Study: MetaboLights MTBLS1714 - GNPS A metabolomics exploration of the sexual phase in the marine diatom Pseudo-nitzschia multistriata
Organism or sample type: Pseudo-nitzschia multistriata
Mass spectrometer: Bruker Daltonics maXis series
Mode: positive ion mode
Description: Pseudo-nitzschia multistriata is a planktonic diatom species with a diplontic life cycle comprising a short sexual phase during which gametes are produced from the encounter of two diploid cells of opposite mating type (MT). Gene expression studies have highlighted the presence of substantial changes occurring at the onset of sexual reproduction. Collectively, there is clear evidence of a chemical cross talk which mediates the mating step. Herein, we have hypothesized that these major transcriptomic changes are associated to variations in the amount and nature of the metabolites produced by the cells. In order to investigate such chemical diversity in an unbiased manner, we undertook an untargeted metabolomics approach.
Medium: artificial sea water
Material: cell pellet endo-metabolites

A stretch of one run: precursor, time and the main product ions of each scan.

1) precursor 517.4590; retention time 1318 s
459.4181 ... 16; 460.4209 ... 5;
463.2823 ... 58; 464.2859 ... 12;
515.4089 ... 5; 515.4434 ... 36;
517.4592 ... 100

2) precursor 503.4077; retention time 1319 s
247.1317 ... 4; 389.2089 ... 5;
501.3770 ... 12; 501.4290 ... 50;
503.4077 ... 100

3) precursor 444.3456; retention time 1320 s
110.0963 ... 4; 112.0763 ... 4;
138.0917 ... 10; 168.1388 ... 11;
444.3453 ... 100

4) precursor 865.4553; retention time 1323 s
181.0260 ... 7; 437.3609 ... 3;
451.3774 ... 3; 452.3797 ... 1;
793.3583 ... 1; 797.6651 ... 3;
798.6655 ... 2; 835.4077 ... 1;
849.4218 ... 1; 865.4547 ... 100

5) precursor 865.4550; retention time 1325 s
181.0263 ... 8; 451.3761 ... 4;
797.6632 ... 8; 798.6671 ... 3;
865.4550 ... 100

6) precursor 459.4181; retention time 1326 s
457.3504 ... 5; 457.4025 ... 19;
459.4177 ... 100

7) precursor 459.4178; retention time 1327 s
457.3499 ... 4; 457.4022 ... 12;
459.4174 ... 100

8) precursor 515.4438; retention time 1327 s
124.0868 ... 4; 459.4188 ... 3;
513.4266 ... 17; 515.4426 ... 100

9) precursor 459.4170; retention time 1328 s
160.0488 ... 1; 457.3509 ... 4;
457.4017 ... 14; 459.4174 ... 100

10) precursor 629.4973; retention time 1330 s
124.0875 ... 2; 627.4899 ... 3;
627.5262 ... 4; 629.4965 ... 100

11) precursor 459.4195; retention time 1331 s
457.3511 ... 7; 457.4021 ... 22;
459.4177 ... 100

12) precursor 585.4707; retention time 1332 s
529.4607 ... 2; 583.4703 ... 4;
585.4710 ... 100

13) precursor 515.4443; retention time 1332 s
124.0871 ... 2; 193.1204 ... 31;
194.1235 ... 3; 237.1100 ... 9;
238.1139 ... 2; 513.4276 ... 9;
515.4439 ... 100

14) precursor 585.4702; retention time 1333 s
583.4265 ... 2; 583.4675 ... 3;
585.4700 ... 100

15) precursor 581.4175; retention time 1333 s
89.0600 ... 7; 133.0857 ... 6;
311.2590 ... 5; 581.4175 ... 100

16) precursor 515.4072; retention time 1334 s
124.0874 ... 6; 193.1201 ... 100;
194.1239 ... 8; 237.1105 ... 27;
513.3904 ... 7; 513.4272 ... 29;
515.4066 ... 12

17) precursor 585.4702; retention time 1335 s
583.4700 ... 4; 585.4712 ... 100

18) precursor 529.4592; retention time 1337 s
275.1155 ... 2; 293.1266 ... 13;
311.1376 ... 3; 527.4437 ... 33;
529.4590 ... 100

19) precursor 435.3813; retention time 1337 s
433.3659 ... 8; 435.3816 ... 100

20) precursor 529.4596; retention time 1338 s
275.1152 ... 1; 293.1264 ... 7;
311.1371 ... 1; 527.4437 ... 13;
529.4597 ... 100

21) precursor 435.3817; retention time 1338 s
433.3659 ... 5; 435.3819 ... 100

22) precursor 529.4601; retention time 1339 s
275.1154 ... 1; 293.1273 ... 11;
294.1310 ... 1; 311.1377 ... 2;
527.4438 ... 8; 529.4598 ... 100

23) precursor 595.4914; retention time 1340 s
593.2771 ... 8; 595.4904 ... 100

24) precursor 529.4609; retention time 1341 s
275.1155 ... 4; 293.1263 ... 23;
294.1299 ... 2; 311.1365 ... 4;
527.4440 ... 11; 529.4592 ... 100

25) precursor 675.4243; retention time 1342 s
124.0872 ... 5; 673.5386 ... 4;
675.4233 ... 100

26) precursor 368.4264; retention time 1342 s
368.4263 ... 100

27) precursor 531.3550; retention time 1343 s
153.0522 ... 4; 275.1155 ... 9;
293.1263 ... 60; 294.1298 ... 9;
311.1361 ... 8; 529.4223 ... 4;
529.4594 ... 100; 531.3559 ... 38

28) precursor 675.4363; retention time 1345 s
607.4338 ... 3; 673.5341 ... 3;
675.4351 ... 100

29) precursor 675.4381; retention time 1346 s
673.5371 ... 2; 675.4349 ... 100

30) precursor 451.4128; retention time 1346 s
195.1368 ... 3; 303.2722 ... 3;
449.3629 ... 4; 449.3951 ... 7;
451.4121 ... 100

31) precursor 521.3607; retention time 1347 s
335.1631 ... 4; 391.2247 ... 61;
392.2285 ... 16; 417.2756 ... 6;
432.3000 ... 100; 433.3034 ... 34;
434.3061 ... 7; 519.4029 ... 4;
519.4379 ... 10; 519.4755 ... 16

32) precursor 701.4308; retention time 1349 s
226.9524 ... 5; 629.3356 ... 3;
633.4487 ... 3; 699.5540 ... 3;
701.4299 ... 100

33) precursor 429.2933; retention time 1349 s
90.9767 ... 11; 158.9646 ... 18;
165.0913 ... 7; 226.9520 ... 17;
323.2368 ... 4; 324.2459 ... 52;
325.2505 ... 14; 393.3161 ... 100;
394.3194 ... 23

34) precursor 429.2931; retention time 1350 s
90.9767 ... 5; 158.9649 ... 6;
226.9525 ... 5; 324.2460 ... 52;
325.2506 ... 11; 393.3164 ... 100;
394.3193 ... 22; 395.3193 ... 4

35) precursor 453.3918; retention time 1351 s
69.0697 ... 1; 105.0463 ... 1;
303.2713 ... 6; 304.2757 ... 2;
407.3114 ... 2; 451.3572 ... 1;
451.3758 ... 2; 451.4123 ... 18;
453.3914 ... 100

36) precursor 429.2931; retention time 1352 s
158.9649 ... 5; 226.9519 ... 5;
324.2461 ... 52; 325.2510 ... 14;
393.3165 ... 100; 394.3203 ... 24;
395.3184 ... 4

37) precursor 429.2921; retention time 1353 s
90.9767 ... 7; 158.9644 ... 7;
226.9518 ... 9; 323.2392 ... 5;
324.2463 ... 57; 325.2514 ... 13;
393.3167 ... 100; 394.3199 ... 23;
395.3135 ... 3

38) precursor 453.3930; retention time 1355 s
303.2733 ... 1; 451.3769 ... 2;
451.4121 ... 11; 453.3915 ... 100

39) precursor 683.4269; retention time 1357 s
627.3657 ... 100; 628.3678 ... 40;
629.3722 ... 7; 683.4285 ... 27

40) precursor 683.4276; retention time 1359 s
627.3658 ... 100; 628.3691 ... 41;
629.3730 ... 11; 683.4281 ... 22

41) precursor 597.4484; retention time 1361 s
595.3786 ... 3; 597.4483 ... 100

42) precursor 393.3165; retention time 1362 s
323.2387 ... 4; 324.2461 ... 100;
325.2510 ... 28; 326.2441 ... 4;
393.3159 ... 74

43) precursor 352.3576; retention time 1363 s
86.0966 ... 7; 352.3578 ... 100

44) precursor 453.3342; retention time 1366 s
187.0372 ... 100; 188.0401 ... 8;
451.3757 ... 28; 451.4120 ... 10;
453.3354 ... 19

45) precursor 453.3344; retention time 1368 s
187.0369 ... 100; 188.0411 ... 9;
451.3757 ... 50; 451.4119 ... 16;
453.3346 ... 13

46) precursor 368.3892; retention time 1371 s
130.1596 ... 2; 368.3896 ... 100

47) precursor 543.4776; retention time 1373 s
541.4592 ... 15; 543.4751 ... 100

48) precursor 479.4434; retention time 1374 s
477.3903 ... 7; 477.4272 ... 14;
479.4432 ... 100

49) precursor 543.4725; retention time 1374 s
124.0883 ... 4; 487.4488 ... 4;
541.4194 ... 4; 541.4598 ... 13;
543.4748 ... 100

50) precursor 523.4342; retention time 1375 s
267.1936 ... 15; 521.4538 ... 9;
523.4339 ... 100

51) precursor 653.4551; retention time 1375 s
541.3307 ... 7; 542.3333 ... 3;
583.4353 ... 11; 584.4379 ... 10;
596.3843 ... 100; 597.3881 ... 37;
598.3904 ... 9; 653.4544 ... 37

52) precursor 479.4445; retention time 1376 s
477.3960 ... 4; 477.4273 ... 9;
479.4436 ... 100

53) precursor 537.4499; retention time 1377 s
281.2091 ... 97; 282.2123 ... 16;
537.4492 ... 100

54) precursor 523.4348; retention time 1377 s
267.1938 ... 8; 521.4541 ... 13;
523.4337 ... 100

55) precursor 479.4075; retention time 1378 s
195.1358 ... 33; 196.1391 ... 4;
223.1678 ... 1; 477.4288 ... 1;
479.4070 ... 100

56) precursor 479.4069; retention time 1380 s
195.1360 ... 41; 196.1394 ... 4;
479.4076 ... 100

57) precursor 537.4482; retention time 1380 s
281.2092 ... 21; 282.2116 ... 4;
535.4697 ... 1; 537.4493 ... 100

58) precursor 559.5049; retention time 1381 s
501.4644 ... 10; 502.4684 ... 4;
557.4560 ... 9; 557.4902 ... 73;
559.5060 ... 100

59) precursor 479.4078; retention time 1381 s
195.1360 ... 43; 196.1395 ... 5;
479.4074 ... 100

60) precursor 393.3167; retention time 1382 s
323.2373 ... 4; 324.2460 ... 100;
325.2505 ... 29; 393.3170 ... 81

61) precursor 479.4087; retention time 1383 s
108.0811 ... 3; 195.1362 ... 39;
196.1398 ... 5; 479.4074 ... 100

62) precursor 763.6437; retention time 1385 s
324.2459 ... 18; 325.2504 ... 4;
393.3167 ... 100; 394.3200 ... 23;
395.3154 ... 5

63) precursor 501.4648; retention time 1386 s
130.1595 ... 2; 499.4484 ... 24;
501.4638 ... 100

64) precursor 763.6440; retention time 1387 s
324.2461 ... 18; 325.2495 ... 6;
393.3164 ... 100; 394.3197 ... 23

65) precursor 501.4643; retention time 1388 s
499.4483 ... 20; 501.4639 ... 100

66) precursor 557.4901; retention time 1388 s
124.0875 ... 4; 293.1260 ... 9;
311.1372 ... 2; 555.4739 ... 10;
557.4902 ... 100

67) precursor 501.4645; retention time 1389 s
499.4479 ... 22; 501.4646 ... 100

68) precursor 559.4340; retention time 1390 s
124.0869 ... 9; 293.1259 ... 25;
294.1300 ... 6; 311.1372 ... 6;
557.4531 ... 4; 557.4901 ... 100;
559.4330 ... 49

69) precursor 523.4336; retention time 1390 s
267.1935 ... 100; 268.1967 ... 14;
523.4339 ... 38

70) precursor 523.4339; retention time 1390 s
267.1936 ... 100; 268.1969 ... 15;
523.4333 ... 34

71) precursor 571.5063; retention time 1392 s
569.4900 ... 26; 571.5062 ... 100

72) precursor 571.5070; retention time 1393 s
124.0877 ... 1; 569.4907 ... 11;
571.5068 ... 100

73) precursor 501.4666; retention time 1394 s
499.4486 ... 15; 501.4643 ... 100

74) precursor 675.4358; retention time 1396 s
124.0872 ... 4; 611.4638 ... 8;
673.5005 ... 4; 673.5374 ... 6;
673.5742 ... 10; 673.6083 ... 4;
675.4361 ... 100

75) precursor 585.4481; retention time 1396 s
529.3870 ... 8; 583.5057 ... 5;
585.4490 ... 100

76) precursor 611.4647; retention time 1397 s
301.2144 ... 5; 609.4771 ... 6;
611.4641 ... 100

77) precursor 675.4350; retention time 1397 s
124.0871 ... 6; 611.4665 ... 17;
673.5004 ... 5; 673.5413 ... 7;
673.5730 ... 10; 673.6103 ... 5;
675.4363 ... 100

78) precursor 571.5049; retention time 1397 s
124.0879 ... 2; 569.4897 ... 13;
571.5059 ... 100

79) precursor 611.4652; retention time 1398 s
301.2143 ... 4; 385.3084 ... 3;
611.4652 ... 100

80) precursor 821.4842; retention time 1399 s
431.1854 ... 10; 433.2395 ... 12;
434.2422 ... 9; 445.2016 ... 12;
446.2081 ... 8; 447.2171 ... 15;
459.2171 ... 10; 460.2253 ... 13;
461.2331 ... 16; 821.4842 ... 100

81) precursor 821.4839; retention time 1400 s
431.1864 ... 7; 433.2376 ... 12;
445.2014 ... 10; 446.2079 ... 8;
447.2160 ... 11; 459.2166 ... 7;
460.2247 ... 18; 461.2326 ... 16;
819.5859 ... 8; 821.4839 ... 100

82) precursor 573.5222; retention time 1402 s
124.0876 ... 4; 153.0520 ... 8;
459.4167 ... 7; 571.4698 ... 4;
571.5059 ... 100; 573.5189 ... 45

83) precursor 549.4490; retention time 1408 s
547.4669 ... 7; 547.5061 ... 5;
549.4479 ... 100

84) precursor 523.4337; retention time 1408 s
455.3827 ... 10; 521.4501 ... 4;
523.4328 ... 100

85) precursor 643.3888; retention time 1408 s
641.5119 ... 5; 641.5468 ... 24;
643.3884 ... 100

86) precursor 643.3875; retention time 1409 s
641.5469 ... 12; 643.3875 ... 100

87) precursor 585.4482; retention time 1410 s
583.5037 ... 9; 585.4476 ... 100

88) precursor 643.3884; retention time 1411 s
641.5477 ... 15; 643.3879 ... 100

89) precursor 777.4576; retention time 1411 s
417.2059 ... 6; 431.1853 ... 8;
433.2366 ... 13; 445.2018 ... 15;
446.2080 ... 11; 447.2170 ... 14;
459.2175 ... 10; 460.2255 ... 11;
461.2312 ... 13; 777.4580 ... 100

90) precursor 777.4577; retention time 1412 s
431.1864 ... 12; 433.2383 ... 13;
434.2408 ... 7; 445.2003 ... 11;
446.2069 ... 7; 447.2159 ... 13;
459.2167 ... 7; 460.2240 ... 12;
461.2313 ... 13; 777.4575 ... 100

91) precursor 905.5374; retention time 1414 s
459.2174 ... 12; 479.1622 ... 14;
493.1798 ... 17; 494.1862 ... 14;
495.1913 ... 13; 567.2151 ... 17;
627.2369 ... 100; 628.2385 ... 41;
629.2346 ... 38; 905.5333 ... 22

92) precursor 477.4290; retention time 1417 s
475.4128 ... 6; 477.4288 ... 100

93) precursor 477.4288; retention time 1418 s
475.4137 ... 3; 477.4284 ... 100

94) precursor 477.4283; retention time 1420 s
475.4110 ... 2; 477.4284 ... 100

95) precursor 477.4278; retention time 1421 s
477.4284 ... 100

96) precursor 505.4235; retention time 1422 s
503.4428 ... 11; 505.4232 ... 100

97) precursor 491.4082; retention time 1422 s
489.4293 ... 3; 491.4080 ... 100

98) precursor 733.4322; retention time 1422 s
431.1862 ... 10; 433.2381 ... 12;
434.2419 ... 6; 445.2028 ... 15;
446.2086 ... 10; 447.2180 ... 8;
459.2175 ... 10; 460.2250 ... 12;
461.2335 ... 14; 733.4333 ... 100

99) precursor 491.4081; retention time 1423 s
489.4288 ... 1; 491.4079 ... 100

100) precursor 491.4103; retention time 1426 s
489.4280 ... 1; 491.4084 ... 100
